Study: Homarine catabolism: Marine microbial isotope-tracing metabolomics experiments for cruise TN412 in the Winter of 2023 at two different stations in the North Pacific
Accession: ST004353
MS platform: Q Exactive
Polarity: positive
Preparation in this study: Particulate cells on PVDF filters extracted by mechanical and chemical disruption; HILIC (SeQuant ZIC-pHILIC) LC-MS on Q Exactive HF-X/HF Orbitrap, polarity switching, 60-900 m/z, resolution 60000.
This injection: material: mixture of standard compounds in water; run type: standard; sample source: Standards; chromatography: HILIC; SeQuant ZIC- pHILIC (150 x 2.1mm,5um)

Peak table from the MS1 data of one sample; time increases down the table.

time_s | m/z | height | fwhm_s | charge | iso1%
1481 | 214.255 | 2.6e4 | 5 | - | -
1482 | 217.089 | 1.3e5 | 110 | - | -
1482 | 130.086 | 3.5e4 | 52 | - | -
1484 | 170.027 | 5.6e4 | 79 | - | -
1484 | 159.065 | 4.1e4 | 53 | - | -
1485 | 176.093 | 2.5e4 | 23 | - | -
1486 | 116.071 | 6.8e4 | 80 | - | -
1486 | 109.101 | 3.6e4 | 64 | - | -
1486 | 125.096 | 3.1e4 | 11 | - | -
1486 | 252.931 | 2.7e4 | 14 | - | -
1486 | 223.096 | 2.5e4 | 23 | - | -
1487 | 217.107 | 4.7e4 | 89 | - | -
1487 | 102.075 | 2.8e4 | 28 | - | -
1487 | 221.023 | 2.6e4 | 23 | - | -
1488 | 87.092 | 2.3e5 | 4 | - | -
1488 | 122.071 | 1.5e5 | 20 | - | -
1488 | 77.039 | 1.4e5 | 31 | - | -
1488 | 89.071 | 8.3e4 | 32 | - | -
1488 | 101.035 | 5.3e4 | 64 | - | -
1488 | 99.092 | 4.6e4 | 21 | - | -
1488 | 154.097 | 3.1e4 | 48 | - | -
1488 | 108.045 | 2.8e4 | 17 | - | -
1488 | 71.050 | 2.6e4 | 17 | - | -
1488 | 92.035 | 6.7e4 | 11 | - | -
1488 | 142.004 | 5.3e4 | 22 | - | -
1488 | 130.061 | 4.8e4 | 62 | - | -
1488 | 85.040 | 4.7e4 | 71 | - | -
1489 | 210.058 | 1.4e5 | 81 | - | -
1489 | 136.950 | 6.6e4 | 7 | - | -
1489 | 139.112 | 3.3e4 | 49 | - | -
1489 | 99.075 | 3.0e4 | 13 | - | -
1490 | 86.061 | 1.9e5 | 63 | - | -
1490 | 100.051 | 5.3e4 | 70 | - | -
1491 | 99.056 | 1.9e5 | 8 | - | -
1491 | 114.066 | 1.4e5 | 29 | - | -
1491 | 117.066 | 1.2e5 | 31 | - | -
1491 | 70.066 | 1.0e5 | 76 | - | -
1491 | 84.045 | 6.5e4 | 67 | - | -
1491 | 68.050 | 4.3e4 | 16 | - | -
1491 | 138.969 | 2.8e4 | 6 | - | -
1492 | 152.082 | 4.5e4 | 33 | - | -
1492 | 143.081 | 2.6e4 | 16 | - | -
1493 | 140.082 | 2.3e5 | 66 | - | -
1493 | 124.087 | 2.0e5 | 25 | - | -
1493 | 128.118 | 1.6e5 | 6 | - | -
1493 | 97.076 | 1.5e5 | 25 | - | -
1493 | 128.082 | 9.8e4 | 20 | - | -
1493 | 137.082 | 9.4e4 | 25 | - | -
1493 | 116.082 | 9.3e4 | 25 | - | -
1493 | 115.087 | 8.8e4 | 15 | - | -
1493 | 117.102 | 8.7e4 | 22 | - | -
1493 | 100.087 | 6.9e4 | 12 | - | -
1493 | 109.076 | 6.5e4 | 24 | - | -
1493 | 95.061 | 6.3e4 | 80 | - | -
1493 | 139.098 | 5.6e4 | 25 | - | -
1493 | 80.050 | 5.2e4 | 70 | - | -
1493 | 135.076 | 5.0e4 | 23 | - | -
1493 | 102.067 | 4.9e4 | 25 | - | -
1493 | 155.093 | 4.8e4 | 9 | - | -
1493 | 115.050 | 4.6e4 | 26 | - | -
1493 | 131.082 | 4.2e4 | 16 | - | -
1493 | 153.077 | 3.7e4 | 16 | - | -
1493 | 144.113 | 3.3e4 | 6 | - | -
1493 | 138.103 | 3.0e4 | 22 | - | -
1494 | 111.092 | 1.9e5 | 10 | - | -
1494 | 112.087 | 1.3e5 | 23 | - | -
1494 | 110.072 | 1.2e5 | 100 | - | -
1494 | 130.098 | 1.1e5 | 8 | - | -
1494 | 90.055 | 8.1e4 | 31 | - | -
1494 | 144.077 | 5.4e4 | 22 | - | -
1494 | 129.091 | 3.6e4 | 16 | - | -
1494 | 113.108 | 3.1e4 | 4 | - | -
1494 | 107.086 | 2.9e4 | 18 | - | -
1494 | 149.082 | 2.6e4 | 24 | - | -
1494 | 153.091 | 2.6e4 | 19 | - | -
1495 | 127.087 | 5.2e4 | 42 | - | -
1496 | 129.066 | 4.9e4 | 33 | - | -
1496 | 228.934 | 2.8e4 | 8 | - | -
1497 | 99.056 | 1.7e5 | 3 | - | -
1497 | 236.072 | 1.3e5 | 16 | - | -
1497 | 160.023 | 1.0e5 | 79 | - | -
1497 | 126.066 | 7.5e4 | 18 | - | -
1497 | 102.055 | 7.5e4 | 63 | - | -
1497 | 105.045 | 5.5e4 | 77 | - | -
1497 | 88.024 | 5.5e4 | 24 | - | -
